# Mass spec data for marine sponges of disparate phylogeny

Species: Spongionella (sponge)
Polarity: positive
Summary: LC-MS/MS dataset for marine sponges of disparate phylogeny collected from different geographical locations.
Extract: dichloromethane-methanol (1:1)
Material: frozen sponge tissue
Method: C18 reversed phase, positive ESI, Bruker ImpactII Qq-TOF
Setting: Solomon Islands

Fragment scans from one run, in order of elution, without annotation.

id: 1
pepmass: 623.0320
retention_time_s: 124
mz_values: [125.9914, 269.9380, 331.9542, 351.9615, 393.9700, 413.9775, 415.9735, 455.9884, 475.9948, 477.9896, 540.0067, 541.0108, 558.0175, 623.0321]
intensity_values: [7, 7, 14, 9, 24, 14, 14, 21, 21, 38, 73, 11, 24, 100]

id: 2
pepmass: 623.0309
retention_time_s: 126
mz_values: [125.9914, 269.9358, 289.9441, 290.9279, 331.9536, 351.9601, 353.9566, 393.9713, 413.9770, 415.9738, 455.9887, 457.9850, 475.9947, 477.9896, 540.0070, 541.0092, 558.0169, 623.0323]
intensity_values: [8, 10, 12, 8, 19, 15, 9, 36, 19, 19, 23, 10, 29, 41, 91, 12, 29, 100]

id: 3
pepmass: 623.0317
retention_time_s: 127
mz_values: [125.9911, 269.9378, 289.9427, 331.9536, 351.9605, 353.9561, 393.9715, 413.9777, 415.9729, 455.9865, 457.9841, 475.9935, 477.9900, 540.0067, 541.0079, 558.0164, 623.0333]
intensity_values: [7, 7, 10, 15, 11, 8, 24, 16, 14, 22, 8, 27, 33, 75, 12, 28, 100]

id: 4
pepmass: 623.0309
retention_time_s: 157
mz_values: [125.9910, 269.9360, 289.9441, 290.9267, 331.9546, 351.9599, 353.9570, 393.9700, 413.9774, 415.9730, 455.9873, 457.9840, 475.9939, 477.9893, 540.0064, 541.0091, 558.0167, 623.0328]
intensity_values: [8, 7, 8, 7, 19, 14, 9, 27, 18, 17, 21, 8, 28, 39, 83, 12, 31, 100]

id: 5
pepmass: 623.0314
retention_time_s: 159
mz_values: [125.9912, 289.9431, 290.9273, 331.9549, 351.9606, 353.9556, 373.9627, 393.9700, 413.9769, 415.9727, 455.9873, 457.9845, 475.9931, 477.9897, 540.0064, 541.0086, 558.0167, 623.0316]
intensity_values: [8, 11, 7, 14, 11, 7, 7, 30, 16, 16, 22, 7, 28, 39, 77, 11, 31, 100]

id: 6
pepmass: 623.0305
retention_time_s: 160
mz_values: [125.9924, 269.9370, 287.9481, 289.9426, 331.9538, 351.9608, 353.9544, 393.9705, 413.9773, 415.9727, 455.9876, 457.9832, 475.9946, 477.9896, 540.0063, 541.0092, 558.0157, 623.0328]
intensity_values: [9, 7, 6, 11, 19, 10, 6, 29, 21, 16, 22, 6, 27, 37, 75, 10, 26, 100]

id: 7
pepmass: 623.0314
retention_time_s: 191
mz_values: [125.9911, 269.9379, 289.9431, 290.9278, 291.9384, 331.9538, 351.9585, 353.9555, 393.9704, 413.9771, 415.9734, 455.9873, 475.9936, 477.9896, 540.0064, 541.0088, 558.0164, 623.0320]
intensity_values: [6, 9, 10, 7, 6, 17, 14, 7, 29, 18, 15, 21, 27, 37, 82, 11, 32, 100]

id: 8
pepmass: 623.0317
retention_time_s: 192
mz_values: [269.9378, 289.9439, 290.9289, 331.9537, 351.9604, 353.9559, 393.9703, 395.9658, 413.9771, 415.9729, 455.9867, 457.9836, 475.9937, 477.9897, 540.0063, 541.0079, 558.0174, 623.0320]
intensity_values: [8, 12, 7, 15, 13, 7, 30, 6, 17, 15, 20, 8, 27, 39, 76, 10, 27, 100]

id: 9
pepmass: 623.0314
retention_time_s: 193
mz_values: [125.9918, 289.9441, 290.9267, 291.9389, 331.9539, 351.9599, 353.9552, 393.9710, 395.9665, 413.9779, 415.9721, 455.9865, 475.9935, 477.9892, 540.0063, 541.0092, 558.0178, 623.0327]
intensity_values: [7, 9, 8, 9, 19, 16, 7, 27, 6, 20, 19, 26, 31, 38, 80, 7, 35, 100]

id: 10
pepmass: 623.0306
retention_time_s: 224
mz_values: [125.9915, 267.9411, 269.9366, 289.9428, 331.9534, 351.9611, 353.9565, 393.9705, 395.9674, 413.9770, 415.9733, 455.9868, 475.9941, 477.9895, 540.0063, 541.0093, 558.0173, 623.0322]
intensity_values: [9, 6, 8, 9, 18, 13, 6, 36, 6, 20, 19, 26, 32, 44, 85, 10, 33, 100]

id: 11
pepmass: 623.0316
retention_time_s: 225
mz_values: [125.9905, 269.9372, 289.9441, 291.9384, 329.9571, 331.9541, 351.9599, 393.9708, 413.9767, 415.9717, 455.9879, 457.9844, 475.9936, 477.9892, 540.0058, 541.0093, 558.0165, 623.0319]
intensity_values: [8, 6, 8, 9, 7, 18, 15, 31, 21, 18, 25, 7, 29, 43, 75, 9, 32, 100]

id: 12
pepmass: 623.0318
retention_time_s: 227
mz_values: [125.9914, 269.9367, 289.9428, 331.9542, 351.9601, 393.9710, 413.9770, 415.9731, 455.9876, 457.9832, 475.9937, 477.9898, 540.0062, 541.0093, 558.0173, 623.0326]
intensity_values: [11, 11, 13, 18, 14, 36, 16, 21, 23, 10, 31, 41, 96, 11, 36, 100]

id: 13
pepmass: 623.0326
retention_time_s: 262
mz_values: [125.9919, 129.1025, 269.9360, 289.9430, 291.9392, 331.9554, 351.9608, 393.9716, 413.9771, 415.9729, 455.9883, 457.9825, 475.9949, 477.9901, 540.0069, 541.0084, 558.0163, 623.0320]
intensity_values: [7, 8, 9, 11, 6, 15, 10, 31, 17, 11, 23, 7, 24, 34, 76, 8, 28, 100]

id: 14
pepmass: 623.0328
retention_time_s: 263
mz_values: [129.1023, 269.9372, 289.9422, 290.9270, 291.9382, 331.9538, 351.9602, 393.9703, 413.9760, 415.9728, 455.9869, 475.9929, 477.9891, 540.0056, 541.0117, 558.0166, 620.0768, 623.0323]
intensity_values: [6, 6, 10, 7, 6, 15, 11, 22, 18, 13, 18, 23, 28, 68, 6, 25, 6, 100]

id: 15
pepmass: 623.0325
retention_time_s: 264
mz_values: [125.9914, 269.9377, 289.9436, 309.9526, 331.9526, 351.9596, 393.9714, 413.9764, 415.9720, 455.9876, 457.9849, 475.9933, 477.9887, 540.0054, 541.0101, 558.0175, 623.0320]
intensity_values: [8, 8, 13, 6, 21, 12, 24, 20, 14, 23, 8, 24, 36, 74, 12, 24, 100]

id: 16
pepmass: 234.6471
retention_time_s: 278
mz_values: [81.0452, 82.0529, 95.0602, 107.0605, 108.0684, 119.0605, 121.0765, 122.0711, 132.0684, 133.0728, 145.0759, 146.0817, 159.0915, 173.1077, 174.1151, 175.1185]
intensity_values: [4, 5, 4, 9, 23, 4, 6, 29, 40, 5, 27, 4, 4, 3, 100, 3]

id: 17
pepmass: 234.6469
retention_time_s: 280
mz_values: [81.0440, 82.0526, 91.0544, 95.0604, 107.0605, 108.0684, 119.0604, 121.0759, 122.0714, 131.0605, 132.0681, 133.0736, 145.0762, 146.0820, 159.0922, 173.1075, 174.1150, 175.1196]
intensity_values: [4, 6, 3, 6, 12, 19, 6, 7, 30, 3, 45, 8, 27, 4, 6, 3, 100, 4]

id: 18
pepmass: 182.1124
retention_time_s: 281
mz_values: [91.0414, 97.9689, 104.0494, 108.0680, 118.0528, 119.0600, 131.0605, 132.0681, 133.0742, 145.0760, 146.0805, 147.0554, 157.0765, 159.0917, 161.0709, 171.0915, 173.1071, 182.1125]
intensity_values: [1, 1, 3, 1, 1, 1, 11, 54, 9, 35, 4, 2, 2, 4, 4, 1, 3, 100]

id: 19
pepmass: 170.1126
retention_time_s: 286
mz_values: [107.0601, 108.0681, 119.0608, 121.0762, 123.0552, 124.0624, 130.9657, 132.0681, 145.0758, 147.0558, 148.0625, 161.0705, 170.1125]
intensity_values: [6, 12, 4, 16, 12, 4, 4, 13, 14, 19, 5, 4, 100]

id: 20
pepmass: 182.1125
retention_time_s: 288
mz_values: [95.0605, 104.0494, 118.0527, 119.0604, 121.0762, 131.0605, 132.0681, 133.0736, 145.0760, 146.0803, 147.0552, 148.0615, 149.0660, 157.0759, 159.0916, 161.0711, 173.1074, 182.1124]
intensity_values: [1, 1, 2, 5, 1, 4, 27, 3, 28, 3, 38, 9, 1, 1, 4, 5, 2, 100]

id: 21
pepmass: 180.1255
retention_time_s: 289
mz_values: [95.0603, 104.0492, 108.0680, 118.0525, 119.0602, 121.0759, 131.0603, 132.0679, 133.0740, 145.0758, 146.0807, 147.0550, 148.0617, 157.0755, 159.0913, 161.0707, 173.1067, 180.1251]
intensity_values: [3, 4, 3, 5, 14, 2, 11, 68, 8, 68, 6, 100, 22, 3, 11, 13, 4, 3]

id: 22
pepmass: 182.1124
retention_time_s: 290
mz_values: [95.0605, 104.0499, 108.0683, 118.0524, 119.0604, 121.0762, 131.0603, 132.0681, 133.0737, 145.0759, 146.0801, 147.0552, 148.0616, 157.0763, 159.0915, 161.0709, 173.1076, 182.1124]
intensity_values: [1, 1, 1, 3, 6, 1, 4, 27, 4, 28, 3, 38, 9, 1, 4, 5, 1, 100]

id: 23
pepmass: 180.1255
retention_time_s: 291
mz_values: [95.0606, 104.0495, 107.0606, 108.0680, 118.0527, 119.0605, 121.0761, 131.0605, 132.0681, 133.0738, 145.0759, 146.0803, 147.0551, 148.0620, 159.0914, 161.0710, 173.1070, 180.1257]
intensity_values: [4, 5, 3, 5, 5, 14, 4, 11, 70, 8, 71, 6, 100, 23, 11, 12, 4, 4]

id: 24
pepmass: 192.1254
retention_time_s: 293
mz_values: [82.0528, 95.0605, 106.0527, 107.0604, 108.0677, 131.0603, 132.0681, 133.0741, 145.0759, 146.0814, 159.0916, 168.1149, 173.1073, 174.1142, 183.1202, 184.1248, 187.1229, 192.1255]
intensity_values: [9, 10, 4, 73, 27, 5, 51, 9, 58, 10, 15, 5, 7, 4, 100, 4, 9, 11]

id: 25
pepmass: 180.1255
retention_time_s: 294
mz_values: [80.0496, 82.0528, 106.0528, 107.0604, 108.0679, 109.0738, 121.0760, 122.0814, 131.0601, 132.0681, 133.0753, 135.0914, 145.0760, 147.0554, 159.0914, 163.1227, 171.1202, 173.1073]
intensity_values: [4, 10, 5, 100, 55, 4, 34, 4, 5, 31, 6, 7, 38, 6, 7, 5, 77, 4]

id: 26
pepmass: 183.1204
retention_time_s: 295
mz_values: [80.0496, 82.0527, 106.0527, 107.0604, 108.0678, 118.0526, 121.0760, 131.0603, 132.0681, 133.0741, 135.0555, 145.0759, 146.0813, 159.0917, 169.1228, 173.1073, 174.1146, 183.1202]
intensity_values: [3, 8, 4, 56, 25, 3, 2, 5, 42, 7, 4, 49, 8, 12, 2, 5, 4, 100]

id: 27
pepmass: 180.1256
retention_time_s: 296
mz_values: [82.0527, 106.0524, 107.0604, 108.0681, 109.0753, 121.0758, 131.0604, 132.0681, 133.0753, 135.0554, 145.0759, 146.0832, 147.0551, 159.0916, 169.1229, 171.1203, 173.1071, 174.1151]
intensity_values: [11, 6, 100, 49, 4, 16, 9, 62, 8, 9, 78, 8, 4, 18, 4, 27, 9, 8]

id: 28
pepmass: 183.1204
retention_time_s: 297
mz_values: [80.0497, 82.0527, 106.0527, 107.0604, 108.0678, 109.0738, 118.0526, 121.0761, 131.0603, 132.0681, 133.0740, 135.0554, 145.0760, 146.0815, 159.0916, 173.1073, 174.1147, 183.1201]
intensity_values: [2, 8, 3, 50, 22, 2, 3, 3, 5, 39, 7, 8, 47, 8, 12, 5, 5, 100]

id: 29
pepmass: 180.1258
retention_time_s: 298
mz_values: [82.0527, 106.0522, 107.0604, 108.0681, 118.0525, 119.0598, 121.0760, 131.0603, 132.0681, 133.0747, 135.0551, 145.0759, 146.0831, 159.0916, 171.1204, 173.0709, 173.1071, 174.1150]
intensity_values: [11, 5, 74, 38, 15, 6, 12, 14, 84, 10, 14, 100, 10, 21, 14, 6, 10, 31]

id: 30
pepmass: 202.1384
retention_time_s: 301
mz_values: [81.0449, 82.0527, 95.0604, 106.0526, 107.0604, 108.0677, 119.0604, 120.0665, 121.0760, 132.0682, 133.0759, 134.0829, 145.0759, 147.0915, 175.1229, 184.1279, 185.1327, 192.1254]
intensity_values: [4, 10, 4, 6, 68, 27, 24, 3, 6, 5, 13, 3, 4, 6, 4, 100, 4, 3]

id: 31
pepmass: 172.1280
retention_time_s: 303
mz_values: [91.0416, 104.0494, 105.0555, 106.0525, 118.0524, 119.0593, 131.0601, 132.0682, 132.1548, 133.0719, 145.0759, 145.1669, 146.0802, 150.0421, 157.0758, 159.0914, 160.0950, 163.1226]
intensity_values: [4, 13, 2, 2, 12, 2, 49, 100, 2, 16, 89, 2, 14, 2, 1, 20, 2, 4]

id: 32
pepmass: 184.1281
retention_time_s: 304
mz_values: [81.0448, 82.0526, 107.0603, 108.0678, 109.0759, 119.0602, 121.0758, 131.0602, 132.0679, 133.0751, 134.0820, 145.0757, 146.0806, 159.0914, 173.1070, 175.1226, 176.1292, 184.1278]
intensity_values: [3, 5, 8, 4, 4, 30, 4, 5, 41, 19, 4, 46, 6, 10, 4, 100, 12, 30]

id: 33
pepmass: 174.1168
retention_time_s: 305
mz_values: [91.0419, 104.0495, 105.0551, 106.0528, 118.0526, 119.0580, 131.0603, 132.0686, 132.1404, 132.1548, 133.0717, 145.0764, 145.1671, 146.0802, 150.0425, 159.0915, 160.0950, 174.1171]
intensity_values: [8, 20, 3, 3, 21, 2, 67, 100, 2, 4, 33, 82, 2, 28, 3, 33, 4, 73]

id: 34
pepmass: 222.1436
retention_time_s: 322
mz_values: [82.0528, 95.0604, 107.0606, 108.0681, 119.0607, 121.0760, 131.0607, 132.0681, 133.0737, 145.0760, 146.0814, 147.0553, 159.0918, 162.1151, 173.1075, 174.1151, 176.1308, 222.1437]
intensity_values: [7, 4, 11, 22, 7, 11, 11, 72, 10, 51, 6, 5, 10, 52, 5, 100, 4, 15]

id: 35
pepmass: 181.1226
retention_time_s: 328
mz_values: [81.0449, 82.0528, 95.0604, 107.0602, 108.0679, 118.0524, 119.0604, 121.0759, 131.0603, 132.0680, 133.0736, 145.0759, 146.0816, 159.0916, 170.1306, 173.1073, 176.1304, 181.1225]
intensity_values: [4, 9, 6, 4, 4, 4, 4, 9, 8, 51, 5, 48, 5, 10, 7, 5, 100, 82]

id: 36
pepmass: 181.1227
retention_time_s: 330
mz_values: [81.0447, 82.0526, 95.0603, 107.0602, 108.0681, 118.0526, 121.0760, 122.0834, 131.0604, 132.0680, 133.0735, 145.0758, 146.0819, 159.0915, 170.1305, 173.1074, 176.1304, 181.1227]
intensity_values: [5, 8, 5, 2, 2, 2, 7, 1, 4, 29, 2, 29, 2, 7, 1, 3, 100, 26]

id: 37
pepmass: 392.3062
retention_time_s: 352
mz_values: [82.0524, 95.0604, 107.0603, 108.0679, 119.0602, 121.0758, 122.0833, 287.2476, 305.2581, 306.2614, 323.2691, 324.2730, 355.2851, 356.2882, 357.2918, 373.2954, 374.2990, 392.3069]
intensity_values: [4, 5, 6, 14, 2, 4, 3, 3, 72, 17, 10, 2, 100, 26, 3, 35, 8, 61]

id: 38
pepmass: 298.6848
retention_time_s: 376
mz_values: [79.0543, 82.0525, 91.0542, 97.0761, 107.0603, 108.0679, 119.0603, 121.0757, 133.0758, 210.1655, 218.1773, 223.1696, 224.1757, 230.1772, 231.1807, 239.1826, 281.1944, 298.6849]
intensity_values: [4, 7, 6, 4, 20, 52, 6, 5, 4, 7, 6, 24, 4, 100, 6, 23, 5, 22]

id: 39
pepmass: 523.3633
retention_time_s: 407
mz_values: [96.0681, 107.0602, 108.0678, 109.0743, 121.0766, 122.0834, 133.0753, 135.0909, 161.1065, 295.2169, 347.2224, 459.3114, 460.3141, 461.3229, 491.3374, 492.3405, 493.3488, 523.3634]
intensity_values: [10, 18, 35, 8, 15, 46, 9, 8, 8, 6, 6, 100, 33, 12, 86, 32, 9, 21]

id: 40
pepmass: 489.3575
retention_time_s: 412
mz_values: [82.0527, 95.0601, 97.0761, 107.0600, 108.0681, 109.0745, 110.0835, 119.0599, 121.0756, 122.0838, 133.0754, 135.0916, 203.1545, 421.3211, 422.3247, 423.3288, 459.3110, 489.3584]
intensity_values: [2, 2, 3, 4, 8, 2, 3, 2, 3, 3, 1, 2, 2, 85, 23, 4, 2, 100]

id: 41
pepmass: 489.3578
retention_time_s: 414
mz_values: [82.0523, 91.0540, 95.0605, 97.0760, 107.0602, 108.0679, 110.0840, 119.0605, 121.0758, 122.0838, 133.0755, 135.0920, 174.1141, 347.2225, 421.3210, 422.3245, 423.3274, 489.3584]
intensity_values: [2, 3, 3, 4, 6, 14, 2, 3, 3, 2, 2, 2, 2, 2, 90, 26, 4, 100]

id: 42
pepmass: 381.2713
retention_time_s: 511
mz_values: [79.0544, 82.0524, 91.0542, 95.0601, 105.0690, 107.0604, 108.0680, 119.0601, 119.0855, 121.0755, 132.0688, 133.0756, 174.1148, 175.1184, 230.1900, 347.2230, 348.2267, 379.2774]
intensity_values: [4, 6, 4, 4, 4, 12, 32, 5, 3, 5, 5, 4, 100, 4, 5, 83, 20, 13]

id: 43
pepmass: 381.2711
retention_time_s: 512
mz_values: [82.0526, 91.0538, 105.0697, 107.0604, 108.0678, 119.0603, 121.0755, 132.0681, 133.0751, 145.0759, 157.1008, 174.1147, 175.1174, 230.1902, 347.2229, 348.2261, 349.2293, 379.2768]
intensity_values: [5, 4, 4, 8, 24, 3, 3, 5, 3, 3, 3, 100, 4, 4, 87, 21, 3, 5]

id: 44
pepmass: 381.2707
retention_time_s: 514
mz_values: [82.0524, 91.0544, 93.0696, 107.0605, 108.0681, 119.0603, 119.0852, 121.0762, 132.0683, 145.0757, 157.1009, 174.1148, 175.1170, 230.1902, 347.2232, 348.2261, 349.2309, 379.2828]
intensity_values: [3, 3, 3, 7, 17, 3, 3, 3, 5, 3, 3, 100, 3, 3, 87, 21, 3, 4]

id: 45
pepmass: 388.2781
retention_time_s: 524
mz_values: [82.0525, 91.0539, 107.0601, 108.0679, 119.0607, 121.0761, 132.0680, 133.0762, 174.1147, 175.1199, 176.1305, 185.1354, 230.1902, 347.2230, 348.2262, 369.2639, 386.2884, 388.2782]
intensity_values: [10, 5, 21, 52, 7, 6, 7, 5, 100, 5, 7, 9, 7, 76, 20, 6, 7, 8]

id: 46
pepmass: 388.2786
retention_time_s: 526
mz_values: [82.0526, 91.0542, 107.0605, 108.0679, 119.0605, 121.0761, 132.0687, 133.0753, 145.0756, 174.1147, 175.1176, 176.1300, 185.1348, 230.1898, 347.2228, 348.2261, 381.7749, 388.2786]
intensity_values: [6, 4, 10, 32, 4, 4, 4, 3, 4, 100, 6, 3, 4, 4, 89, 21, 3, 4]

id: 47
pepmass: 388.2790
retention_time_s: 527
mz_values: [82.0525, 91.0543, 105.0697, 107.0603, 108.0682, 119.0606, 121.0759, 131.0850, 132.0684, 145.0760, 174.1149, 175.1177, 230.1904, 347.2232, 348.2267, 349.2296, 381.7768, 388.2778]
intensity_values: [4, 3, 3, 7, 22, 4, 3, 3, 4, 3, 100, 3, 3, 83, 18, 2, 3, 4]

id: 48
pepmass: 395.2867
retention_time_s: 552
mz_values: [82.0525, 91.0537, 95.0606, 105.0703, 107.0602, 108.0682, 119.0855, 121.0765, 133.1010, 145.0754, 174.1147, 175.1179, 176.1311, 177.1391, 230.1898, 347.2230, 348.2260, 393.2880]
intensity_values: [4, 3, 4, 3, 9, 20, 3, 4, 3, 3, 100, 4, 3, 3, 4, 77, 18, 7]

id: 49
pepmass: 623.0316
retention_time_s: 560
mz_values: [108.0676, 269.9373, 289.9435, 331.9539, 351.9618, 393.9698, 413.9767, 415.9731, 455.9879, 457.9848, 475.9941, 477.9896, 540.0069, 541.0086, 558.0174, 623.0330]
intensity_values: [10, 10, 12, 15, 12, 35, 17, 17, 28, 10, 31, 40, 82, 11, 35, 100]

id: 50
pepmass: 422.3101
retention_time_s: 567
mz_values: [82.0521, 107.0597, 108.0681, 119.0607, 121.0760, 215.1540, 397.3111, 420.3040, 422.3073]
intensity_values: [8, 18, 50, 5, 10, 100, 9, 5, 7]

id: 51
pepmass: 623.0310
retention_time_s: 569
mz_values: [289.9445, 291.9375, 331.9529, 351.9601, 393.9709, 413.9779, 415.9730, 455.9892, 475.9952, 477.9893, 540.0064, 558.0163, 623.0331]
intensity_values: [13, 11, 18, 14, 35, 17, 18, 20, 23, 38, 76, 27, 100]

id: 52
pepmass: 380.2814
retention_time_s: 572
mz_values: [82.0530, 95.0604, 107.0603, 108.0682, 109.0736, 119.0607, 132.0677, 145.0763, 157.1010, 159.1160, 161.1069, 174.1148, 175.1183, 230.1889, 347.2229, 348.2258, 377.3208, 378.3232]
intensity_values: [7, 4, 12, 42, 5, 5, 6, 4, 9, 5, 4, 100, 5, 6, 88, 17, 21, 9]

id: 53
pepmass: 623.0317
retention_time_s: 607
mz_values: [289.9450, 331.9539, 351.9589, 393.9706, 413.9763, 415.9731, 455.9876, 475.9937, 477.9896, 540.0072, 541.0057, 558.0170, 623.0323]
intensity_values: [14, 15, 16, 27, 20, 18, 24, 27, 38, 79, 10, 32, 100]

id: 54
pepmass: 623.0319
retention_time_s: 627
mz_values: [289.9423, 290.9264, 331.9531, 351.9596, 393.9706, 413.9769, 415.9705, 455.9868, 475.9937, 477.9900, 540.0060, 558.0179, 623.0322]
intensity_values: [13, 12, 22, 17, 37, 25, 18, 32, 28, 39, 93, 32, 100]

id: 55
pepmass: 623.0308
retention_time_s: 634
mz_values: [289.9434, 331.9540, 351.9608, 393.9709, 413.9765, 415.9727, 455.9891, 475.9940, 477.9904, 540.0060, 541.0091, 558.0172, 623.0333]
intensity_values: [13, 16, 14, 32, 16, 18, 18, 27, 36, 85, 11, 34, 100]

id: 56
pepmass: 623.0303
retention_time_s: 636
mz_values: [269.9373, 289.9426, 331.9540, 351.9600, 393.9721, 413.9771, 415.9730, 455.9884, 475.9935, 477.9905, 540.0064, 541.0095, 558.0167, 623.0326]
intensity_values: [11, 11, 20, 14, 25, 17, 15, 21, 28, 34, 81, 11, 32, 100]

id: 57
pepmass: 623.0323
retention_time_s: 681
mz_values: [331.9544, 351.9589, 393.9698, 413.9770, 415.9702, 455.9866, 475.9934, 477.9892, 540.0057, 558.0168, 623.0318]
intensity_values: [17, 17, 31, 19, 16, 25, 30, 37, 86, 36, 100]

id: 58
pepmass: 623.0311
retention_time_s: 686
mz_values: [331.9539, 393.9703, 413.9779, 415.9746, 455.9884, 475.9939, 477.9909, 540.0063, 558.0186, 623.0331]
intensity_values: [18, 25, 25, 16, 21, 28, 41, 73, 30, 100]

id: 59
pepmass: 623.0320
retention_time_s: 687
mz_values: [289.9440, 351.9599, 393.9702, 413.9780, 415.9717, 455.9871, 475.9938, 477.9895, 540.0071, 558.0173, 623.0316]
intensity_values: [13, 14, 30, 15, 18, 30, 29, 36, 78, 28, 100]

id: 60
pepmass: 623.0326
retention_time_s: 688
mz_values: [331.9552, 393.9713, 413.9753, 415.9738, 455.9884, 475.9946, 477.9902, 540.0059, 558.0161, 623.0318]
intensity_values: [18, 26, 18, 16, 21, 27, 35, 69, 24, 100]

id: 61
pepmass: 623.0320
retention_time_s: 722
mz_values: [106.0496, 108.0683, 393.9712, 413.9797, 415.9723, 455.9869, 475.9922, 477.9910, 540.0071, 558.0168, 623.0333]
intensity_values: [12, 12, 27, 12, 16, 16, 20, 28, 63, 22, 100]

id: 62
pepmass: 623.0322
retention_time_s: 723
mz_values: [331.9533, 393.9708, 413.9766, 415.9717, 455.9868, 475.9933, 477.9908, 540.0071, 558.0165, 623.0330]
intensity_values: [19, 34, 22, 16, 22, 28, 43, 80, 30, 100]

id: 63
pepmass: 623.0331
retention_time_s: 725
mz_values: [106.0504, 393.9702, 413.9763, 415.9734, 455.9879, 475.9944, 477.9893, 540.0068, 558.0172, 623.0323]
intensity_values: [18, 29, 24, 20, 23, 28, 40, 78, 30, 100]

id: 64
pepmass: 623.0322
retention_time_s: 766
mz_values: [106.0499, 331.9543, 393.9709, 455.9882, 475.9967, 477.9889, 540.0064, 558.0180, 623.0325]
intensity_values: [29, 20, 31, 29, 24, 38, 72, 29, 100]

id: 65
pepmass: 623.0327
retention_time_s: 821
mz_values: [98.9843, 106.0499, 475.9945, 477.9888, 535.4119, 540.0055, 623.0327]
intensity_values: [35, 85, 33, 37, 32, 80, 100]

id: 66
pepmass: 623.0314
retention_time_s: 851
mz_values: [88.0390, 98.9842, 106.0502, 393.9685, 475.9948, 477.9903, 535.4111, 540.0049, 558.0176, 623.0328]
intensity_values: [38, 52, 89, 40, 31, 31, 33, 77, 31, 100]

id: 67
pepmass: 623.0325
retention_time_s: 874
mz_values: [98.9842, 106.0501, 535.4120, 540.0063, 623.0310]
intensity_values: [40, 100, 32, 73, 92]

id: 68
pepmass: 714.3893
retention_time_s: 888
mz_values: [83.0491, 181.0261, 189.0306, 227.0463, 245.0932, 283.1094, 313.1196, 314.1234, 369.1821, 370.1865, 557.2066, 558.2097, 613.2683, 614.2729, 669.3311, 670.3350, 671.3349, 714.3892]
intensity_values: [18, 39, 9, 5, 13, 16, 34, 4, 100, 20, 20, 7, 30, 9, 46, 17, 4, 83]

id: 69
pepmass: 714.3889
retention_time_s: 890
mz_values: [83.0493, 181.0260, 184.0726, 189.0310, 227.0465, 245.0939, 283.1102, 313.1199, 314.1227, 369.1826, 370.1859, 557.2072, 558.2098, 613.2689, 614.2726, 669.3317, 670.3348, 714.3896]
intensity_values: [15, 33, 4, 7, 7, 16, 13, 36, 7, 100, 17, 29, 7, 33, 11, 44, 16, 85]

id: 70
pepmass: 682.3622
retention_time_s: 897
mz_values: [337.0240, 393.0856, 525.1799, 581.2429, 582.2469, 637.3065, 638.3080, 682.3633]
intensity_values: [5, 9, 10, 23, 8, 18, 7, 100]

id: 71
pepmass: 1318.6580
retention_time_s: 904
mz_values: [637.3043, 638.3069, 682.3626, 683.3663, 684.3682, 1318.6605]
intensity_values: [10, 3, 100, 38, 8, 3]

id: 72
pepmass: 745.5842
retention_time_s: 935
mz_values: [168.0781, 184.0731, 185.0762, 267.2688, 341.3045, 381.2977, 382.3008, 383.3048, 384.3084, 507.2827, 566.4302, 566.9316, 567.4299, 567.9282]
intensity_values: [7, 100, 3, 4, 7, 11, 20, 13, 3, 2, 11, 8, 6, 4]

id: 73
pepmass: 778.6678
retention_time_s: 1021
mz_values: [125.1317, 168.0785, 184.0731, 185.0766, 335.2564, 353.2684, 381.3512, 776.6136]
intensity_values: [6, 5, 100, 11, 6, 8, 11, 9]

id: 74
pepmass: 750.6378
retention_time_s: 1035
mz_values: [69.0697, 83.0853, 86.0965, 124.9994, 125.1318, 161.1315, 168.0776, 184.0728, 185.0767, 255.2105, 289.2155, 307.2256, 325.2364, 326.2406, 381.3513, 382.3542, 748.6206, 750.6361]
intensity_values: [4, 3, 5, 3, 6, 3, 2, 100, 6, 5, 2, 6, 11, 2, 13, 4, 11, 6]
